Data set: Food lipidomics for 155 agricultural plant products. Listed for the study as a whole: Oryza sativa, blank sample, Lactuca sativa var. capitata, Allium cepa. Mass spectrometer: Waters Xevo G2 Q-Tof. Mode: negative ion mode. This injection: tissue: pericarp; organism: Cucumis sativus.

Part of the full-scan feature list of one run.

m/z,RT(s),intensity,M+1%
840.5333,186,3.1e2,-
144.8821,186,2.9e2,-
943.5252,186,2.6e2,-
257.8219,187,2.2e2,-
669.4609,187,4.8e2,-
671.4686,187,4.3e2,-
693.4580,187,3.4e2,-
221.8455,187,2.6e2,-
884.5635,187,2.0e2,-
947.6042,187,7.0e2,-
180.8415,187,5.8e2,-
691.4458,187,2.1e2,-
130.0396,188,1.9e2,-
199.8079,188,4.4e2,-
853.5364,188,4.2e2,-
160.8416,188,3.4e2,-
695.4561,188,3.4e2,-
137.0102,188,2.9e2,-
637.4115,188,2.8e2,-
832.5405,189,5.0e2,-
633.4330,189,4.7e2,-
806.5263,189,4.2e2,-
812.4985,189,3.4e2,-
816.5413,189,2.8e2,-
636.4159,189,6.5e2,-
849.5318,189,2.8e2,-
669.4640,189,2.8e2,-
121.0412,189,2.8e2,-
900.5678,189,2.8e2,-
728.5008,190,3.0e2,-
697.4635,191,3.5e2,-
823.5462,191,3.4e2,-
713.4489,191,2.6e2,-
134.0368,191,2.1e2,-
978.4086,192,2.6e2,-
219.8474,192,4.1e2,-
671.4837,192,2.7e2,-
905.4726,193,4.4e2,-
939.4265,193,3.7e2,-
156.0570,194,2.3e2,-
801.5475,194,1.9e2,-
953.4099,195,2.8e2,-
873.5662,196,4.4e2,-
856.5276,196,3.8e2,-
320.7164,196,3.0e2,-
734.2651,197,5.4e2,-
953.5564,197,5.2e2,-
1183.8327,197,5.1e2,-
800.5475,197,3.6e2,-
637.4196,197,3.0e2,-
142.8810,197,2.1e2,-
954.5469,197,2.7e2,-
669.4466,198,3.7e2,-
322.7151,198,3.3e2,-
634.4488,198,3.2e2,-
747.4996,199,4.6e2,-
746.5072,199,4.8e2,-
299.1990,199,2.7e2,-
123.0550,199,2.3e2,-
691.4376,200,2.4e2,-
804.4826,200,2.4e2,-
197.8101,200,7.4e2,-
195.8102,200,6.0e2,-
767.4841,200,5.4e2,-
106.0399,200,4.1e2,-
774.5349,200,3.1e2,-
137.0095,200,2.7e2,-
739.4915,200,2.0e2,-
636.4545,201,4.3e2,-
860.7057,201,3.6e2,-
660.4369,202,3.3e2,-
787.5032,202,3.0e2,-
984.5841,202,2.5e2,-
351.2528,202,2.0e2,-
772.5091,204,3.7e2,-
908.5086,204,5.7e2,-
772.5330,204,4.0e2,-
322.7170,204,3.0e2,-
134.8944,205,3.9e2,-
159.9752,207,2.9e2,-
136.0542,207,2.0e2,-
219.8439,208,5.9e2,-
712.4963,208,2.7e2,-
947.5303,208,2.4e2,-
669.4393,208,4.9e2,-
671.4669,208,4.8e2,53
694.4588,208,3.9e2,-
721.4905,208,3.8e2,-
693.4555,208,3.4e2,-
888.5976,208,3.3e2,-
144.8813,208,3.3e2,-
699.5032,208,2.4e2,-
800.5484,208,5.9e2,-
843.4998,208,4.9e2,-
1000.5808,208,4.4e2,-
695.4796,209,3.6e2,-
805.3817,209,6.5e2,-
801.5585,209,5.4e2,-
729.4720,209,3.9e2,-
107.0239,210,1.9e2,-
158.9795,216,2.2e2,-
757.4868,220,7.4e2,-
670.4583,222,5.1e2,-
320.7192,224,2.4e2,-
299.1991,224,2.0e2,-
812.4996,225,4.3e2,-
142.8822,227,3.9e2,-
839.5575,229,5.7e2,-
794.5201,229,5.0e2,-
1492.0088,229,3.3e2,-
1545.0372,231,4.1e2,-
874.5259,231,2.6e2,-
786.5366,233,4.9e2,-
671.4650,233,4.5e2,-
857.5415,233,3.7e2,-
848.5406,233,3.4e2,-
916.5896,233,2.6e2,-
659.4625,235,6.2e2,-
969.5252,235,2.6e2,-
136.0504,235,2.0e2,-
833.5319,237,3.3e2,-
812.5171,239,6.3e2,73
788.5521,239,4.0e2,37
1461.0360,241,6.0e2,-
1426.0217,243,5.6e2,-
863.5674,243,5.4e2,-
322.7175,243,3.4e2,-
777.5600,247,5.7e2,-
689.5058,247,4.8e2,-
843.5559,247,2.8e2,-
786.5826,248,6.8e2,-
766.5357,248,6.2e2,-
100.9339,248,5.8e2,-
852.5892,248,5.5e2,-
778.5464,248,3.0e2,-
684.4592,248,2.8e2,-
756.4917,248,2.8e2,45
871.5591,249,6.5e2,-
889.5664,249,2.5e2,-
872.5811,249,6.7e2,-
840.5847,249,4.4e2,-
870.5659,249,3.0e2,-
760.5288,249,2.3e2,-
918.6570,249,2.2e2,-
299.2059,250,3.2e2,-
917.5442,250,2.5e2,-
916.5424,250,2.0e2,-
1441.0454,252,3.2e2,-
1440.0780,252,2.5e2,-
841.5604,254,6.5e2,-
485.2880,254,2.7e2,-
801.5444,255,6.3e2,-
949.5044,256,4.5e2,-
827.5800,256,3.7e2,-
109.0399,257,6.2e2,-
842.5794,257,3.9e2,-
967.5117,258,5.6e2,-
983.5125,258,3.5e2,-
580.4969,258,3.4e2,-
320.7189,259,3.3e2,-
1535.1346,260,3.3e2,-
820.5496,261,3.4e2,-
134.0354,261,2.1e2,-
811.5610,263,6.7e2,-
819.5587,263,6.4e2,-
1498.1107,263,5.2e2,-
671.4688,263,3.2e2,51
778.5654,264,6.3e2,-
813.5596,264,5.2e2,39
793.5425,264,4.9e2,-
1587.1645,264,2.0e2,-
870.5609,265,4.0e2,-
729.5254,266,5.4e2,-
838.5835,266,2.8e2,-
695.4685,266,3.0e2,-
958.5392,267,2.0e2,-
975.5284,268,5.5e2,-
1023.5472,268,4.0e2,-
995.5108,269,6.8e2,-
1019.5138,271,6.0e2,-
1051.4367,271,5.6e2,-
1086.3714,271,4.2e2,-
1083.3692,271,3.2e2,-
1036.5340,271,2.9e2,-
1013.5508,272,7.3e2,-
1058.5773,272,5.2e2,-
1015.5496,272,4.0e2,95
995.5300,272,4.0e2,-
979.4957,272,3.7e2,-
322.7211,272,2.7e2,-
1039.5373,273,7.5e2,-
993.5396,273,6.9e2,-
1011.5113,273,5.1e2,-
1022.5233,273,4.6e2,-
994.5280,273,3.7e2,-
981.5205,273,2.3e2,75
134.8985,273,2.1e2,-
1596.0336,274,6.8e2,-
812.5477,274,5.6e2,-
144.8806,274,2.9e2,-
685.4867,274,2.8e2,-
813.5613,275,5.4e2,-
922.6404,275,5.1e2,-
299.2059,275,3.9e2,-
939.5616,276,4.6e2,-
821.5651,276,6.0e2,-
1012.5302,276,4.4e2,-
187.9433,276,2.5e2,-
584.5309,277,6.8e2,-
1529.1561,277,4.4e2,-
842.4836,277,3.7e2,-
749.5408,277,3.6e2,-
824.5448,277,3.5e2,-
602.5236,277,3.0e2,-
1528.1193,278,3.8e2,-
1486.0790,278,2.7e2,-
823.5668,278,2.3e2,-
649.4653,279,3.3e2,-
844.6116,280,5.1e2,-
898.5771,280,4.3e2,-
134.0379,280,2.5e2,-
693.4530,280,4.6e2,-
822.5651,280,4.2e2,-
801.5775,281,5.9e2,-
715.5209,282,5.2e2,-
870.6110,282,2.1e2,-
848.5920,282,4.6e2,-
696.5059,282,2.6e2,-
933.5072,283,6.7e2,90
815.5740,283,6.4e2,-
199.8079,283,3.5e2,-
945.5742,283,2.7e2,-
714.5155,283,3.7e2,-
870.5962,283,2.7e2,-
993.6681,283,2.5e2,-
1020.5273,283,2.0e2,-
915.6345,283,2.0e2,-
944.5841,284,4.1e2,-
1013.5307,284,2.7e2,-
882.5587,284,4.8e2,-
685.4837,285,3.3e2,-
123.0550,285,3.3e2,-
778.5708,285,3.2e2,-
792.5356,285,2.0e2,-
1065.4964,285,5.0e2,-
195.8147,285,4.9e2,-
941.4892,285,4.9e2,-
991.5400,285,4.2e2,-
990.5329,285,4.0e2,-
966.5452,285,3.6e2,-
956.5284,285,2.7e2,-
821.5673,286,3.2e2,-
945.5949,286,3.1e2,-
691.4258,286,3.0e2,-
857.6168,286,2.6e2,-
683.4658,286,2.5e2,-
101.9377,286,2.0e2,-
805.5923,286,2.0e2,-
824.5534,286,4.2e2,-
827.5637,286,3.9e2,-
936.6820,286,2.5e2,-
943.4974,287,5.4e2,-
144.8828,287,4.4e2,-
144.9234,287,4.2e2,-
960.7072,287,3.8e2,-
792.5241,287,3.0e2,-
833.5837,287,2.7e2,-
872.5821,287,2.4e2,-
814.5672,287,6.4e2,71
994.7006,287,4.7e2,-
199.8025,287,2.3e2,-
146.8786,287,2.1e2,-
671.4700,288,7.4e2,-
816.5820,288,6.6e2,-
832.6047,288,5.8e2,-
847.5666,288,4.3e2,-
501.4046,288,4.2e2,-
286.7587,288,2.9e2,-
148.0494,288,4.8e2,-
673.4820,288,3.2e2,-
916.4861,288,2.1e2,-
829.5903,288,5.6e2,-
697.4926,288,3.6e2,-
801.5518,288,3.3e2,-
776.6232,288,2.9e2,-
635.4910,288,2.8e2,-
670.4588,288,2.5e2,-
847.5829,289,4.2e2,-
1584.2098,289,2.4e2,-
917.6227,289,2.0e2,-
669.4608,289,6.4e2,-
485.2875,289,4.8e2,-
136.0506,289,2.5e2,-
995.7118,289,2.5e2,-
976.6327,289,3.8e2,-
804.5809,289,3.6e2,-
440.4262,289,3.2e2,-
874.6843,289,3.1e2,-
142.8832,289,3.0e2,-
819.5558,289,4.4e2,-
803.5682,289,4.2e2,-
999.5400,290,1.9e2,-
899.6704,290,4.5e2,-
320.7232,290,3.8e2,-
904.6507,290,3.8e2,-
941.5698,290,3.5e2,-
916.5315,290,2.6e2,-
101.9340,290,2.1e2,-
994.7118,290,1.9e2,-
818.5668,290,5.3e2,-
501.4580,290,3.6e2,-
322.7167,290,2.8e2,-
994.4859,290,2.0e2,-
997.5256,290,5.3e2,-
817.5698,290,5.0e2,-
1009.5559,290,3.0e2,-
863.6366,291,2.7e2,-
1011.5523,291,2.6e2,-
941.5941,291,2.2e2,-
743.5533,291,2.0e2,-
393.3778,291,3.1e2,-
804.5626,291,3.7e2,78
866.5207,291,2.9e2,-
121.0413,291,2.6e2,-
908.5801,291,2.6e2,-
816.6627,291,2.3e2,-
800.5442,291,5.0e2,-
742.5442,292,6.7e2,-
508.4702,292,5.5e2,-
970.5444,292,3.3e2,-
134.0363,292,3.2e2,-
159.9754,292,3.0e2,-
683.4806,292,2.1e2,-
853.6149,292,4.6e2,-
882.5613,292,2.3e2,-
136.0547,292,2.0e2,-
953.5317,292,5.6e2,-
320.7160,292,2.5e2,-
671.4742,293,6.5e2,56
1017.6849,293,5.9e2,68
846.5828,293,3.2e2,-
873.5939,293,4.0e2,-
858.6060,293,3.5e2,-
712.4958,293,3.4e2,-
801.5562,293,3.1e2,-
106.0406,293,2.5e2,-
938.5531,293,2.3e2,-
848.5909,293,3.7e2,-
845.5769,293,2.4e2,-
826.5704,293,3.9e2,-
123.0575,293,2.8e2,-
107.0270,293,2.8e2,-
849.5780,294,2.1e2,-
857.6143,294,7.1e2,-
322.7181,294,3.4e2,-
844.6095,294,3.3e2,-
769.5699,294,3.0e2,77
219.8498,294,3.0e2,-
471.3881,294,2.9e2,-
102.9356,294,2.2e2,-
847.5746,294,3.9e2,-
714.5127,294,2.2e2,-
320.7229,294,5.4e2,-
134.0390,294,2.2e2,-
299.2025,295,5.3e2,-
692.4439,295,4.6e2,-
812.5458,295,3.1e2,-
671.4655,295,5.9e2,-
451.3565,295,5.6e2,-
969.5292,295,3.7e2,-
829.5756,295,3.2e2,-
1017.6695,295,2.5e2,-
137.0102,295,2.4e2,-
101.9336,295,2.1e2,-
814.5643,295,7.0e2,-
806.5968,295,3.8e2,-
846.5963,295,3.1e2,-
874.5943,295,2.2e2,-
992.5223,295,2.2e2,-
873.6095,296,4.2e2,-
928.6542,296,2.1e2,-
121.0454,296,1.9e2,-
998.5230,296,5.8e2,-
685.4883,296,3.0e2,-
822.5444,296,3.4e2,-
692.4282,296,3.0e2,-
742.5570,296,2.5e2,-
834.5771,296,5.4e2,-
142.8846,296,2.8e2,-
847.5892,296,2.7e2,-
816.5620,297,4.5e2,-
134.0373,297,2.3e2,-
106.0419,297,2.0e2,-
927.6237,297,4.8e2,-
1050.5059,297,4.1e2,-
465.4422,297,3.2e2,-
714.5149,297,2.7e2,-
761.6268,297,2.4e2,-
949.5295,297,2.2e2,-
777.6318,297,2.0e2,-
